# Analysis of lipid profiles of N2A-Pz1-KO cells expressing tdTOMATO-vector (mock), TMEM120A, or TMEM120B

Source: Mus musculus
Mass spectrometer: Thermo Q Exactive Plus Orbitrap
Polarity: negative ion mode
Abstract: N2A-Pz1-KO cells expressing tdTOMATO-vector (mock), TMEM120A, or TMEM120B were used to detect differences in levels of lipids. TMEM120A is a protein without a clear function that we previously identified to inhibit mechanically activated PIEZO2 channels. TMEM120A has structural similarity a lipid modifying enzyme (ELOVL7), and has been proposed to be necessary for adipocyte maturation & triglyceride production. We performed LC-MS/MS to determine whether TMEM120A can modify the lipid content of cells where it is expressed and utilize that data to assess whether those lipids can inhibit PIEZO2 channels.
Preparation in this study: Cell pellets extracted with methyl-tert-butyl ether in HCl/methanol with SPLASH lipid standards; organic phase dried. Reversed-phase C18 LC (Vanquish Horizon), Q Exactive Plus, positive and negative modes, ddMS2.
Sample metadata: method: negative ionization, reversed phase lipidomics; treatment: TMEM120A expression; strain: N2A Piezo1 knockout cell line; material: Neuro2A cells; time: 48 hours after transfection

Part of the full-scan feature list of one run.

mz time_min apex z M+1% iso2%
203.023 6.12 5.9e4 - - -
201.958 6.13 1.1e5 - - -
201.958 6.19 9.2e4 - - -
201.958 6.36 8.7e4 - - -
203.033 6.38 3.1e5 - - -
209.155 6.38 7.0e4 1 16 -
203.946 6.41 6.3e4 - - -
203.946 6.49 6.4e4 - - -
461.182 6.50 2.5e5 1 27 -
444.973 6.51 1.5e5 1 13 -
204.942 6.51 1.3e5 - - -
220.996 6.55 5.9e4 - - -
239.129 6.58 1.1e5 - - -
204.942 6.58 1.3e5 - - -
477.177 6.58 4.7e4 1 37 -
211.098 6.59 3.9e4 - - -
211.134 6.60 1.2e5 - - -
431.171 6.60 6.9e4 1 37 -
201.958 6.61 9.7e4 - - -
231.979 6.61 6.9e4 - - -
250.976 6.63 1.3e5 - - -
447.193 6.64 1.1e5 1 16 -
285.126 6.65 1.3e5 - - -
421.142 6.65 6.4e4 1 28 -
220.996 6.67 6.3e4 - - -
206.007 6.70 6.8e4 - - -
201.958 6.71 7.3e4 - - -
203.023 6.72 4.9e4 - - -
255.160 6.74 7.3e4 - - -
303.145 6.75 4.2e4 - - -
494.969 6.76 2.4e5 - - -
236.971 6.77 1.6e5 - - -
497.167 6.77 4.6e4 - - -
229.145 6.77 7.1e4 - - -
201.958 6.79 8.3e4 - - -
203.946 6.79 6.9e4 - - -
231.979 6.80 6.2e4 - - -
220.996 6.82 5.3e4 - - -
248.080 6.83 4.1e4 - - -
239.129 6.87 1.3e5 - - -
556.289 6.88 1.4e5 1 32 -
220.996 6.89 4.8e4 - - -
236.971 6.91 1.3e5 - - -
223.028 6.93 1.6e5 - - -
231.979 6.95 6.2e4 - - -
309.171 6.96 1.9e5 1 21 -
218.006 6.96 1.4e5 - - -
454.221 6.96 8.2e4 1 27 -
223.028 6.97 1.8e5 - - -
544.966 7.02 7.6e4 - - -
270.207 7.02 4.9e4 - - -
223.028 7.02 2.1e5 1 7 12
204.942 7.03 1.6e5 - - -
240.059 7.04 1.4e5 - - -
240.063 7.04 6.4e4 - - -
241.057 7.05 9.2e4 - - -
251.165 7.05 5.2e4 - - -
243.160 7.06 8.7e4 1 22 -
315.229 7.06 5.6e4 1 20 -
448.307 7.09 8.5e4 1 27 -
218.032 7.09 4.5e4 - - -
204.942 7.10 1.6e5 - - -
245.176 7.11 1.9e5 - - -
227.054 7.11 7.6e4 - - -
225.150 7.14 1.1e5 - - -
223.028 7.15 1.6e5 - - -
327.181 7.15 7.1e4 - - -
223.134 7.16 9.6e4 - - -
204.942 7.17 1.4e5 - - -
225.150 7.17 1.4e5 - - -
287.150 7.17 6.6e4 - - -
343.176 7.18 5.5e4 - - -
223.134 7.21 1.1e5 1 18 -
227.165 7.22 7.0e4 - - -
240.132 7.23 9.0e4 - - -
223.134 7.28 8.1e4 - - -
594.963 7.30 6.6e4 - - -
204.942 7.33 1.5e5 - - -
201.958 7.33 4.3e4 - - -
349.279 7.34 6.3e4 - - -
294.179 7.37 6.4e4 - - -
204.942 7.39 1.5e5 - - -
422.328 7.46 4.0e4 - - -
206.007 7.51 7.6e4 1 16 -
201.958 7.53 4.4e4 - - -
365.176 7.53 4.2e4 - - -
644.960 7.54 6.3e4 1 19 -
255.197 7.56 1.0e5 1 23 -
241.145 7.63 1.4e5 - - -
239.129 7.64 9.4e4 - - -
401.302 7.64 6.8e4 - - -
253.145 7.66 1.1e5 - - -
421.155 7.66 8.8e4 - - -
204.942 7.67 1.8e5 - - -
239.129 7.67 8.9e4 - - -
300.254 7.68 3.9e4 - - -
448.174 7.70 6.9e4 - - -
213.150 7.71 1.0e5 - - -
201.025 7.74 2.1e5 - - -
431.184 7.74 5.8e4 - - -
204.942 7.75 2.0e5 - - -
213.150 7.75 1.2e5 - - -
455.013 7.75 8.6e4 - - -
231.978 7.75 4.7e4 - - -
241.145 7.76 1.2e5 - - -
201.150 7.76 6.2e4 1 25 -
498.283 7.77 6.0e4 1 33 -
371.172 7.77 5.3e4 1 23 -
537.016 7.77 5.3e4 - - -
467.244 7.78 2.5e5 1 29 -
350.125 7.79 1.9e5 - - -
236.971 7.79 1.2e5 - - -
333.135 7.79 4.4e4 - - -
362.291 7.80 1.5e5 - - -
674.185 7.80 9.1e4 1 41 -
309.153 7.81 4.3e4 - - -
429.154 7.82 1.4e5 - - -
243.086 7.82 6.7e4 - - -
482.254 7.82 4.3e4 - - -
249.150 7.83 1.8e5 - - -
267.155 7.83 8.4e4 - - -
271.191 7.83 7.1e4 - - -
365.073 7.83 4.9e4 - - -
204.942 7.84 2.0e5 - - -
511.157 7.84 7.8e4 1 30 -
226.153 7.84 5.7e4 - - -
266.147 7.85 1.2e5 - - -
409.166 7.85 6.1e4 - - -
306.026 7.85 5.3e4 - - -
379.156 7.85 9.6e4 - - -
694.958 7.85 7.7e4 - - -
510.283 7.85 5.6e4 1 35 -
323.106 7.86 4.8e4 - - -
298.156 7.87 2.6e5 - - -
204.942 7.87 2.0e5 - - -
695.030 7.87 4.4e4 - - -
232.975 7.88 1.8e5 - - -
257.212 7.89 8.1e4 - - -
283.155 7.89 7.2e4 - - -
311.223 7.91 7.0e4 - - -
248.080 7.92 3.9e4 - - -
313.078 7.92 2.6e5 - - -
227.054 7.92 1.1e5 - - -
208.098 7.92 8.8e4 1 17 -
314.078 7.93 5.1e4 - - -
315.075 7.93 4.2e4 - - -
493.892 7.94 7.5e4 - - -
299.149 7.95 8.9e4 1 22 -
495.380 7.95 7.0e4 1 38 -
279.160 7.95 4.5e4 - - -
280.931 7.96 1.1e5 - - -
588.856 7.96 6.2e4 - - -
489.898 7.97 2.0e5 - - -
431.874 7.97 1.8e5 - - -
491.895 7.98 1.7e5 - - -
468.844 7.98 4.7e4 - - -
222.077 7.98 6.4e4 - - -
234.158 7.99 1.2e5 - - -
487.901 7.99 1.1e5 - - -
495.863 7.99 5.4e4 - - -
472.882 7.99 4.7e4 - - -
427.880 8.00 1.2e5 - - -
551.032 8.00 8.0e4 - - -
282.928 8.01 1.0e5 - - -
474.879 8.01 8.8e4 - - -
266.147 8.01 4.1e4 - - -
491.869 8.02 1.4e5 - - -
449.042 8.02 7.0e4 - - -
255.160 8.03 2.0e5 - - -
494.886 8.03 1.4e5 - - -
498.247 8.03 1.3e5 - - -
239.126 8.03 9.6e4 - - -
433.871 8.03 8.5e4 - - -
367.212 8.04 6.3e4 - - -
321.129 8.04 4.7e4 - - -
464.850 8.04 8.3e4 - - -
388.029 8.04 4.5e4 - - -
524.299 8.04 4.4e4 - - -
273.207 8.06 6.4e4 - - -
476.876 8.06 5.2e4 - - -
284.925 8.06 3.9e4 - - -
320.902 8.07 2.0e5 1 9 27
434.865 8.07 2.0e5 - - -
253.145 8.07 5.0e4 - - -
215.165 8.08 1.4e5 - - -
291.007 8.08 1.3e5 - - -
744.954 8.09 6.1e4 1 27 -
309.174 8.10 2.2e5 1 18 -
229.181 8.10 1.7e5 - - -
239.165 8.10 9.2e4 - - -
215.165 8.11 1.4e5 - - -
493.866 8.11 1.1e5 - - -
489.872 8.11 7.8e4 - - -
617.273 8.11 7.4e4 1 31 -
531.044 8.11 4.2e4 - - -
277.144 8.12 5.2e4 - - -
239.067 8.13 2.2e5 - - -
285.207 8.13 8.5e4 - - -
293.212 8.13 7.5e4 1 23 -
466.847 8.14 8.3e4 - - -
